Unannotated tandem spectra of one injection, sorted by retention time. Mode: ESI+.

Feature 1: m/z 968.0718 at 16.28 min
1. 308.2949=100
2. 309.2982=20
3. 376.9501=23
4. 378.9476=52
5. 380.9452=18
6. 627.1787=19
7. 629.1769=42
8. 630.1799=13
9. 631.1757=17
10. 656.1885=18

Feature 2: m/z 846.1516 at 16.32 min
1. 184.0732=15
2. 198.9754=7
3. 282.2790=100
4. 283.2823=18
5. 376.9492=22
6. 378.9476=41
7. 380.9456=12
8. 601.1625=8
9. 603.1617=16
10. 846.1494=19

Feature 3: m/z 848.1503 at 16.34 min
1. 282.2791=100
2. 283.2825=20
3. 376.9496=14
4. 378.9474=38
5. 380.9458=18
6. 603.1619=17
7. 605.1607=8
8. 667.4914=10
9. 846.1513=17
10. 848.1497=20

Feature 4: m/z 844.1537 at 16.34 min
1. 184.0733=38
2. 198.9751=6
3. 282.2791=100
4. 283.2824=18
5. 376.9494=30
6. 378.9477=37
7. 380.9451=7
8. 601.1642=12
9. 603.1619=15
10. 844.1543=9

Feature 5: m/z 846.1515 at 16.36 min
1. 184.0731=13
2. 198.9752=7
3. 282.2790=100
4. 283.2822=18
5. 376.9491=22
6. 378.9472=39
7. 380.9460=13
8. 601.1641=8
9. 603.1617=17
10. 846.1514=19

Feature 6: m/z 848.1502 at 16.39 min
1. 184.0735=33
2. 282.2794=100
3. 283.2832=19
4. 376.9495=15
5. 378.9482=36
6. 380.9460=19
7. 603.1623=15
8. 667.4919=12
9. 846.1524=15
10. 848.1511=17

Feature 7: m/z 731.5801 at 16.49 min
1. 126.0548=11
2. 138.0547=19
3. 144.0653=4
4. 168.0658=8
5. 184.0731=100
6. 186.0759=10
7. 204.0863=45
8. 205.0895=5
9. 528.4981=14
10. 529.5005=6

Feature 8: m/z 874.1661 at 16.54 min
1. 184.0734=28
2. 204.0863=10
3. 308.2949=100
4. 309.2986=22
5. 376.9500=17
6. 378.9479=45
7. 380.9460=23
8. 629.1781=16
9. 872.1668=18
10. 874.1670=18

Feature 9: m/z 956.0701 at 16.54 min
1. 296.2948=100
2. 297.2982=20
3. 376.9500=22
4. 378.9478=42
5. 380.9462=16
6. 405.9584=11
7. 615.1794=17
8. 617.1774=39
9. 619.1761=16
10. 644.1885=17

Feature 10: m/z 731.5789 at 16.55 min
1. 86.0968=4
2. 115.0870=4
3. 126.0551=4
4. 138.0554=6
5. 184.0733=100
6. 185.0768=3
7. 186.0770=3
8. 204.0864=14
9. 395.3625=6
10. 528.4990=4

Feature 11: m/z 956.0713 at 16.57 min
1. 296.2946=100
2. 297.2977=23
3. 376.9500=22
4. 378.9475=40
5. 380.9453=17
6. 405.9587=11
7. 615.1793=19
8. 617.1766=36
9. 619.1749=17
10. 644.1876=18

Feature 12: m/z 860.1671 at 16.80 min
1. 184.0734=58
2. 185.0767=10
3. 186.0769=9
4. 204.0866=21
5. 296.2949=100
6. 297.2993=17
7. 376.9496=21
8. 378.9476=35
9. 617.1772=11
10. 860.1675=15

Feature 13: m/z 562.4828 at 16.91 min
1. 85.0288=36
2. 95.0861=6
3. 109.1012=5
4. 144.1024=6
5. 562.4835=100

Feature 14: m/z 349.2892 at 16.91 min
1. 118.0414=9
2. 196.9596=17
3. 198.9572=7
4. 211.9828=99
5. 213.9811=42
6. 275.8778=49
7. 277.8759=72
8. 290.9011=67
9. 292.8995=100
10. 349.2889=16

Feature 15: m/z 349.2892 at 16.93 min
1. 118.0415=9
2. 196.9591=20
3. 198.9573=7
4. 211.9828=94
5. 213.9807=43
6. 275.8774=52
7. 277.8758=77
8. 290.9012=67
9. 292.8992=100
10. 349.2881=17

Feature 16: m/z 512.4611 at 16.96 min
1. 85.0287=30
2. 95.0607=43
3. 96.0640=5
4. 112.0871=49
5. 512.4615=100

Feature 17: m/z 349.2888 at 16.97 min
1. 118.0411=8
2. 196.9597=15
3. 198.9576=6
4. 211.9828=100
5. 213.9812=39
6. 275.8779=52
7. 277.8758=77
8. 290.9013=64
9. 291.9060=6
10. 292.8993=91

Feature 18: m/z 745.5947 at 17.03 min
1. 125.0002=3
2. 126.0550=4
3. 138.0549=10
4. 168.0657=5
5. 184.0733=100
6. 185.0769=4
7. 186.0762=4
8. 204.0868=27
9. 542.5153=8
10. 543.5185=3

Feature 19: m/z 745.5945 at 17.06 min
1. 86.0975=3
2. 124.9999=3
3. 126.0549=4
4. 138.0554=8
5. 168.0657=4
6. 184.0732=100
7. 185.0769=4
8. 186.0766=5
9. 204.0871=17
10. 542.5143=5

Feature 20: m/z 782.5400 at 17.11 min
1. 86.0969=6
2. 124.9995=3
3. 146.9814=18
4. 184.0729=100
5. 185.0764=5
6. 523.5089=2
7. 577.5182=3

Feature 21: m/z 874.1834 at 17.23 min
1. 138.0558=11
2. 184.0726=68
3. 204.0863=35
4. 310.3105=100
5. 311.3141=20
6. 376.9490=23
7. 378.9477=40
8. 380.9447=15
9. 631.1940=10
10. 874.1832=17

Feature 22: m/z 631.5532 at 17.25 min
1. 115.0867=18
2. 116.0708=17
3. 133.0976=6
4. 172.1080=18
5. 203.1511=10
6. 544.4738=11
7. 545.4774=5
8. 631.5521=100

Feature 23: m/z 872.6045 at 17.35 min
1. 104.1072=37
2. 126.0550=4
3. 132.1018=15
4. 138.0577=3
5. 184.0728=100
6. 185.0762=5
7. 204.0871=18
8. 310.3090=4
9. 808.5483=6
10. 872.6016=38

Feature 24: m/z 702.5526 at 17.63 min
1. 184.0730=100
2. 242.2485=8
3. 252.2686=9
4. 270.2784=18
5. 494.4935=30
6. 495.4958=9
7. 512.5032=42
8. 513.5078=12
9. 563.5046=11
10. 702.5513=12

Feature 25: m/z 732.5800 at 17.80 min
1. 104.1074=3
2. 124.9997=4
3. 184.0730=100
4. 185.0760=5
5. 577.5187=3
6. 730.5381=7
7. 732.5780=26

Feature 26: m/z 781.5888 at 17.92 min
1. 86.0963=4
2. 124.9998=3
3. 146.9812=6
4. 184.0730=100
5. 185.0761=7
6. 781.5902=25

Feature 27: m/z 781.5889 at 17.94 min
1. 86.0971=3
2. 104.1071=2
3. 124.9995=3
4. 146.9813=5
5. 184.0731=100
6. 185.0766=7
7. 781.5898=23

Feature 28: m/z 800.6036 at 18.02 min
1. 86.0967=5
2. 104.1070=76
3. 105.1106=5
4. 132.1017=27
5. 146.9819=4
6. 178.1068=6
7. 184.0731=100
8. 185.0753=6
9. 797.6251=4
10. 800.6038=91

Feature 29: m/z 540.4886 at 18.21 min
1. 83.0602=3
2. 95.0602=95
3. 96.0634=6
4. 112.0863=100
5. 113.0896=5
6. 540.4868=98

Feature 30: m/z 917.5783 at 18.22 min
1. 184.0734=8
2. 551.2642=100
3. 552.2697=70
4. 553.2725=17
5. 579.2593=20
6. 580.2645=8
7. 607.2527=14
8. 639.2792=41
9. 640.2827=15
10. 917.5756=97

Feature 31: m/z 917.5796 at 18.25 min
1. 551.2651=100
2. 552.2701=64
3. 553.2747=16
4. 565.2441=7
5. 579.2595=19
6. 580.2631=8
7. 607.2549=12
8. 639.2813=30
9. 640.2852=12
10. 917.5771=95

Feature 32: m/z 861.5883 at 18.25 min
1. 184.0729=30
2. 204.0861=10
3. 551.2644=8
4. 567.2596=10
5. 568.2651=7
6. 582.2834=39
7. 583.2905=76
8. 584.2945=25
9. 681.5064=12
10. 861.5880=100

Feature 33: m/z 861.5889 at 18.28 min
1. 184.0735=30
2. 204.0872=11
3. 535.2358=7
4. 551.2685=7
5. 567.2631=9
6. 582.2866=42
7. 583.2925=94
8. 584.2974=35
9. 681.5101=10
10. 861.5918=100

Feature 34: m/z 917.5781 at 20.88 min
1. 551.2665=95
2. 552.2717=71
3. 553.2769=19
4. 579.2618=33
5. 580.2659=16
6. 607.2573=16
7. 621.2724=18
8. 639.2828=46
9. 640.2875=21
10. 917.5800=100

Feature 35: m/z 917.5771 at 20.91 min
1. 551.2657=80
2. 552.2714=52
3. 553.2751=12
4. 565.2457=10
5. 579.2614=27
6. 580.2659=13
7. 607.2566=11
8. 639.2827=47
9. 640.2852=17
10. 917.5795=100

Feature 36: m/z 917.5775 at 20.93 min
1. 551.2665=88
2. 552.2716=65
3. 553.2761=18
4. 565.2470=12
5. 579.2615=35
6. 580.2675=15
7. 607.2555=16
8. 639.2827=51
9. 640.2864=20
10. 917.5804=100

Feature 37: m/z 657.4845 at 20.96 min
1. 263.1260=100
2. 264.1288=13
3. 657.4872=57

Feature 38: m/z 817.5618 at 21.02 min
1. 184.0737=29
2. 204.0867=14
3. 538.2587=38
4. 539.2662=99
5. 540.2700=29
6. 541.2711=5
7. 817.5641=100

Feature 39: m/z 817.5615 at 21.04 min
1. 184.0730=25
2. 204.0860=10
3. 538.2585=40
4. 539.2651=100
5. 540.2690=33
6. 541.2715=5
7. 817.5633=81

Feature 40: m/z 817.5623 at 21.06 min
1. 138.0549=4
2. 184.0733=27
3. 204.0863=11
4. 538.2588=39
5. 539.2659=100
6. 540.2686=30
7. 541.2734=5
8. 817.5640=81

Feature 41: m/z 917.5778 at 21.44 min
1. 503.2458=14
2. 552.2744=21
3. 565.2457=27
4. 579.2617=60
5. 580.2664=32
6. 606.2489=14
7. 607.2556=41
8. 639.2823=52
9. 640.2863=21
10. 917.5797=100

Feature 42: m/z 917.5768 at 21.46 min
1. 503.2451=14
2. 552.2744=23
3. 565.2468=26
4. 579.2622=55
5. 580.2659=26
6. 607.2567=38
7. 608.2599=14
8. 639.2831=48
9. 640.2869=18
10. 917.5802=100

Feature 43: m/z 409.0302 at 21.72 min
1. 86.0971=44
2. 407.0326=46
3. 409.0316=100

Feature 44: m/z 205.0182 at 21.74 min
1. 90.0466=6
2. 91.0539=6
3. 118.0406=6
4. 119.0483=6
5. 168.9653=9
6. 170.9627=8
7. 196.9585=6
8. 197.9671=14
9. 199.9657=15
10. 205.0186=100

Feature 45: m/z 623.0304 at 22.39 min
1. 331.9529=16
2. 393.9709=34
3. 413.9772=26
4. 415.9727=14
5. 455.9857=24
6. 475.9943=28
7. 477.9888=36
8. 540.0057=87
9. 558.0152=39
10. 623.0310=100

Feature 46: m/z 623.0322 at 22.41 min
1. 331.9539=17
2. 393.9714=33
3. 413.9755=21
4. 415.9733=19
5. 455.9885=26
6. 475.9942=32
7. 477.9895=30
8. 540.0062=77
9. 558.0172=27
10. 623.0322=100

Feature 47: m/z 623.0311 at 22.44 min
1. 331.9547=18
2. 393.9715=35
3. 413.9774=25
4. 415.9729=17
5. 455.9870=29
6. 475.9928=27
7. 477.9907=42
8. 540.0068=91
9. 558.0174=36
10. 623.0332=100

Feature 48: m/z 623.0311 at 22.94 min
1. 331.9531=15
2. 351.9596=14
3. 393.9706=35
4. 413.9771=20
5. 455.9853=21
6. 475.9933=25
7. 477.9895=40
8. 540.0045=89
9. 558.0160=28
10. 623.0323=100

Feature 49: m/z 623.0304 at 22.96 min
1. 331.9528=23
2. 351.9595=18
3. 393.9712=32
4. 413.9772=29
5. 455.9875=27
6. 475.9928=37
7. 477.9890=38
8. 540.0057=82
9. 558.0162=32
10. 623.0319=100

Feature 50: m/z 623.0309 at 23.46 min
1. 331.9527=20
2. 393.9710=34
3. 413.9763=17
4. 415.9727=22
5. 455.9870=29
6. 475.9933=32
7. 477.9896=48
8. 540.0062=99
9. 558.0169=40
10. 623.0314=100

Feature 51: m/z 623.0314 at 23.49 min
1. 331.9539=18
2. 351.9599=15
3. 393.9708=30
4. 415.9737=13
5. 455.9866=22
6. 475.9937=24
7. 477.9890=47
8. 540.0061=79
9. 558.0175=30
10. 623.0312=100

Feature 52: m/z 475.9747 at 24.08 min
1. 95.0606=4
2. 98.0713=3
3. 110.0713=100
4. 111.0742=6
5. 473.9778=13
6. 475.9752=33

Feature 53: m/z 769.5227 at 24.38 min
1. 85.1012=3
2. 125.0000=3
3. 138.0655=3
4. 184.0735=100
5. 185.0766=6
6. 322.3122=3
7. 509.4934=26
8. 510.4960=10
9. 766.5756=4
10. 767.5767=3

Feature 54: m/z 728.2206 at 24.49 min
1. 86.0970=3
2. 95.0605=3
3. 124.9997=3
4. 138.0657=10
5. 184.0729=100
6. 185.0758=4
7. 282.2786=17
8. 283.2818=4
9. 726.2197=5
10. 728.2198=10

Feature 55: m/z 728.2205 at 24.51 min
1. 86.0966=3
2. 124.9996=4
3. 138.0660=4
4. 184.0727=100
5. 185.0759=4
6. 282.2785=9
7. 726.2204=2
8. 728.2202=5

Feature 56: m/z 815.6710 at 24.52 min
1. 126.0547=13
2. 138.0550=22
3. 144.0647=6
4. 168.0654=11
5. 184.0728=100
6. 185.0765=6
7. 186.0756=19
8. 204.0862=69
9. 205.0894=6
10. 612.5920=13

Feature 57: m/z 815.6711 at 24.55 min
1. 126.0548=10
2. 138.0551=19
3. 168.0656=11
4. 184.0730=100
5. 185.0757=8
6. 186.0761=15
7. 204.0866=67
8. 205.0896=6
9. 612.5938=13
10. 613.5963=6

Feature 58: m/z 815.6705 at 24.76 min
1. 126.0549=9
2. 138.0547=16
3. 168.0657=9
4. 184.0730=100
5. 185.0760=6
6. 186.0758=11
7. 204.0862=47
8. 205.0896=4
9. 612.5923=10
10. 613.5943=4

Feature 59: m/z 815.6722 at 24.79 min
1. 126.0549=7
2. 138.0549=16
3. 168.0658=8
4. 184.0732=100
5. 185.0770=7
6. 186.0759=8
7. 204.0865=38
8. 205.0902=4
9. 612.5924=8
10. 812.5808=5

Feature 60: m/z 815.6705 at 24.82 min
1. 126.0552=7
2. 138.0550=12
3. 168.0653=7
4. 184.0732=100
5. 185.0762=7
6. 186.0762=9
7. 204.0866=35
8. 612.5930=8
9. 812.5809=5
10. 813.5847=4

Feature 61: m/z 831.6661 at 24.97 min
1. 126.0551=14
2. 138.0546=25
3. 144.0648=7
4. 168.0653=16
5. 184.0728=100
6. 185.0763=6
7. 186.0755=17
8. 204.0865=85
9. 205.0901=7
10. 628.5881=10

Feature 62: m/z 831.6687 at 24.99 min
1. 126.0549=13
2. 138.0547=29
3. 144.0654=6
4. 168.0653=14
5. 184.0732=100
6. 185.0762=4
7. 186.0762=17
8. 204.0862=90
9. 205.0889=9
10. 628.5865=11

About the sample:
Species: Verongula (sponge)
Material: frozen sponge tissue
Setting: Florida Keys
Method: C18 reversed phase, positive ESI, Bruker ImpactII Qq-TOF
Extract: dichloromethane-methanol (1:1)
Study: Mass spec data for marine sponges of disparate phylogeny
